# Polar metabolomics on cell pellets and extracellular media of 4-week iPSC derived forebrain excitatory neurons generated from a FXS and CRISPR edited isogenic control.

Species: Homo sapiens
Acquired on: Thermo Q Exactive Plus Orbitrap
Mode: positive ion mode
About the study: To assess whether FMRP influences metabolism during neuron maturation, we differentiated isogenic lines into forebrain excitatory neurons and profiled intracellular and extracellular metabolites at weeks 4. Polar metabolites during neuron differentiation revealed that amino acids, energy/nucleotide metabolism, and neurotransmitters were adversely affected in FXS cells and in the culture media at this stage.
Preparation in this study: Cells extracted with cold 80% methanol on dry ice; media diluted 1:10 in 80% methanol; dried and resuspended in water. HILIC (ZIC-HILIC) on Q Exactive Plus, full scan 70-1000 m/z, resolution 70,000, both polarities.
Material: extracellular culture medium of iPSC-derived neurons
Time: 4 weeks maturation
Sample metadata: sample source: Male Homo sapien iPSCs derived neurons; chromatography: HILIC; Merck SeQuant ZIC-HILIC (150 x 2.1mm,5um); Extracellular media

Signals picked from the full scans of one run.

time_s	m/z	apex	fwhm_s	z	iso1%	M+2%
670	111.067	5.8e4	62	-	-	-
670	185.129	5.7e4	38	-	-	-
670	154.990	5.5e4	97	-	-	-
670	196.108	5.5e4	10	-	-	-
670	112.060	5.5e4	33	-	-	-
670	248.113	5.5e4	17	-	-	-
670	173.092	5.5e4	48	-	-	-
670	154.061	5.4e4	33	-	-	-
670	311.269	5.3e4	26	-	-	-
670	161.082	5.2e4	72	-	-	-
670	113.091	4.9e4	14	-	-	-
670	232.119	4.8e4	13	-	-	-
672	164.930	4.2e5	84	-	-	-
672	186.912	1.3e5	82	-	-	-
672	187.144	5.3e4	35	-	-	-
672	191.180	4.9e4	69	-	-	-
672	189.114	4.8e4	16	-	-	-
672	309.103	4.4e4	30	-	-	-
672	133.076	4.2e4	26	-	-	-
672	168.123	3.8e4	14	-	-	-
672	301.932	3.6e4	13	-	-	-
672	284.889	3.5e4	29	-	-	-
673	313.176	5.0e4	10	-	-	-
673	87.045	4.6e4	29	-	-	-
675	201.973	1.3e5	85	-	-	-
675	287.121	9.9e4	45	-	-	-
675	217.950	8.5e4	82	-	-	-
675	200.041	6.8e4	55	-	-	-
675	204.923	5.4e4	82	-	-	-
676	242.907	1.0e5	82	-	-	-
676	244.903	5.1e4	78	-	-	-
676	340.884	4.8e4	33	-	-	-
678	220.925	2.2e5	88	-	-	-
678	223.955	1.5e5	84	-	-	-
678	266.143	1.2e5	29	-	-	-
678	113.060	4.3e4	51	-	-	-
678	290.269	4.1e4	20	-	-	-
678	188.107	3.8e4	25	-	-	-
678	148.116	3.7e4	10	-	-	-
679	189.160	4.4e5	17	1	9	-
679	178.059	2.7e5	71	-	-	-
679	180.904	1.1e5	84	-	-	-
679	242.999	8.0e4	61	-	-	-
679	192.138	4.8e4	13	-	-	-
679	185.165	4.6e4	45	-	-	-
679	235.180	4.1e4	15	-	-	-
679	181.122	3.4e4	16	-	-	-
679	213.094	3.1e4	19	-	-	-
681	262.907	1.1e5	59	-	-	-
681	181.097	6.0e4	61	-	-	-
681	300.892	5.4e4	39	-	-	-
681	303.921	4.6e4	29	-	-	-
681	150.078	4.3e4	12	-	-	-
681	126.086	4.1e4	7	-	-	-
682	142.948	5.0e5	90	-	-	-
682	105.034	4.8e4	10	-	-	-
682	96.958	3.5e4	12	-	-	-
682	209.190	3.4e4	9	-	-	-
683	239.932	7.0e4	79	-	-	-
683	220.206	4.4e4	19	-	-	-
685	158.922	6.2e4	46	-	-	-
685	228.171	3.6e4	17	-	-	-
685	171.077	2.9e4	26	-	-	-
686	170.097	5.9e4	72	-	-	-
686	151.035	4.2e4	48	-	-	-
688	178.036	5.7e4	32	-	-	-
688	297.020	5.4e4	19	-	-	-
688	206.190	4.6e4	111	-	-	-
688	200.128	4.3e4	25	-	-	-
688	135.117	3.9e4	19	-	-	-
689	183.975	1.4e5	85	-	-	-
689	208.170	4.3e4	75	-	-	-
691	177.061	2.0e5	19	-	-	-
691	167.118	5.1e4	42	-	-	-
691	116.075	4.3e4	9	-	-	-
691	155.093	3.6e4	26	-	-	-
691	189.114	3.2e4	9	-	-	-
692	177.087	1.2e5	20	-	-	-
692	217.054	1.1e5	19	-	-	-
692	268.104	5.2e4	69	-	-	-
692	344.185	3.8e4	9	-	-	-
692	240.142	3.5e4	17	-	-	-
692	354.205	3.5e4	13	-	-	-
694	235.051	7.4e4	20	-	-	-
694	116.067	4.8e4	17	-	-	-
694	99.075	3.8e4	12	-	-	-
694	283.025	3.4e4	7	-	-	-
695	195.059	9.4e4	19	-	-	-
695	105.070	5.3e4	14	-	-	-
695	116.075	4.8e4	19	-	-	-
695	135.081	4.1e4	52	-	-	-
695	301.023	3.7e4	10	-	-	-
695	212.106	3.7e4	51	-	-	-
695	266.080	3.4e4	19	-	-	-
696	196.093	6.1e4	17	-	-	-
696	286.310	5.0e4	19	-	-	-
696	168.066	4.8e4	32	-	-	-
698	172.112	4.8e4	30	-	-	-
698	140.021	4.3e4	58	-	-	-
698	149.096	4.1e4	20	-	-	-
698	150.078	3.5e4	23	-	-	-
698	213.094	3.0e4	12	-	-	-
699	313.176	4.9e4	19	-	-	-
699	188.093	4.1e4	14	-	-	-
699	235.180	3.9e4	6	-	-	-
699	197.017	3.4e4	14	-	-	-
701	191.139	2.7e5	35	-	-	-
701	129.055	6.2e4	69	-	-	-
701	297.242	3.5e4	23	-	-	-
701	274.910	3.4e4	10	-	-	-
701	373.321	3.0e4	9	-	-	-
701	112.059	2.7e4	14	-	-	-
702	189.135	4.3e5	19	-	-	-
702	198.149	3.6e4	13	-	-	-
702	97.065	3.5e4	48	-	-	-
704	234.918	9.4e4	77	-	-	-
704	166.123	4.8e4	90	-	-	-
704	284.889	4.2e4	16	-	-	-
704	178.108	3.9e4	9	-	-	-
705	137.071	2.5e5	10	-	-	-
705	286.958	4.6e4	64	-	-	-
705	223.169	4.2e4	16	-	-	-
705	195.974	4.2e4	12	-	-	-
705	178.159	4.1e4	33	-	-	-
705	178.086	3.6e4	16	-	-	-
705	135.117	3.4e4	12	-	-	-
707	173.165	4.6e4	69	-	-	-
707	176.092	4.4e4	68	-	-	-
707	173.082	4.2e4	22	-	-	-
707	326.280	3.7e4	19	-	-	-
707	150.055	3.6e4	19	-	-	-
707	75.064	3.5e4	27	-	-	-
707	190.138	3.4e4	7	-	-	-
707	311.269	3.2e4	17	-	-	-
708	309.227	4.9e4	48	-	-	-
708	205.086	4.4e4	43	-	-	-
708	96.958	3.2e4	12	-	-	-
709	75.094	5.3e4	43	-	-	-
709	87.045	5.0e4	45	-	-	-
709	116.082	4.1e4	19	-	-	-
709	192.102	4.1e4	16	-	-	-
709	308.091	2.8e4	7	-	-	-
711	126.086	4.4e4	29	-	-	-
712	87.092	8.4e5	27	-	-	-
712	185.184	4.2e4	7	-	-	-
712	216.123	3.9e4	10	-	-	-
714	202.922	1.0e5	68	-	-	-
714	161.129	7.0e4	22	-	-	-
714	274.910	4.9e4	27	-	-	-
714	389.345	4.6e4	29	-	-	-
714	238.180	3.9e4	20	-	-	-
714	183.113	3.8e4	35	-	-	-
714	209.165	3.6e4	12	-	-	-
714	115.070	3.4e4	14	-	-	-
714	232.170	3.2e4	17	-	-	-
715	139.018	7.3e5	74	-	-	-
715	202.886	4.0e4	17	-	-	-
715	228.171	3.5e4	12	-	-	-
717	72.082	4.1e4	13	-	-	-
717	162.103	3.6e4	12	-	-	-
717	204.087	3.3e4	9	-	-	-
718	180.045	1.4e5	300	-	-	-
718	163.033	8.0e4	85	-	-	-
718	161.082	4.6e4	10	-	-	-
718	133.101	4.3e4	45	-	-	-
718	340.884	3.8e4	22	-	-	-
718	113.091	3.8e4	33	-	-	-
720	222.921	1.0e5	87	-	-	-
721	120.973	1.8e5	84	-	-	-
721	137.065	9.5e4	10	-	-	-
721	82.014	7.2e4	94	-	-	-
721	203.956	6.6e4	72	-	-	-
721	162.929	6.1e4	82	-	-	-
721	165.071	5.6e4	91	-	-	-
721	323.145	4.3e4	10	-	-	-
721	200.201	4.2e4	10	-	-	-
721	172.146	3.8e4	25	-	-	-
721	340.268	3.4e4	23	-	-	-
722	153.091	4.5e4	26	-	-	-
722	201.160	4.3e4	33	-	-	-
722	398.265	4.2e4	12	-	-	-
722	297.960	3.5e4	22	-	-	-
724	159.100	4.7e4	27	-	-	-
724	112.040	3.1e4	9	-	-	-
725	226.937	9.7e4	45	-	-	-
727	137.066	1.6e5	10	-	-	-
727	151.035	5.2e4	53	-	-	-
727	186.124	3.8e4	9	-	-	-
728	94.066	1.8e5	46	-	-	-
728	197.009	6.0e4	85	-	-	-
728	135.067	6.0e4	68	-	-	-
728	96.958	5.0e4	19	-	-	-
728	374.903	4.9e4	42	-	-	-
728	223.169	4.8e4	23	-	-	-
728	195.138	4.3e4	30	-	-	-
728	189.114	3.9e4	10	-	-	-
728	121.101	3.7e4	19	-	-	-
728	292.908	3.7e4	29	-	-	-
730	124.041	2.1e5	98	-	-	-
730	78.956	6.9e4	85	-	-	-
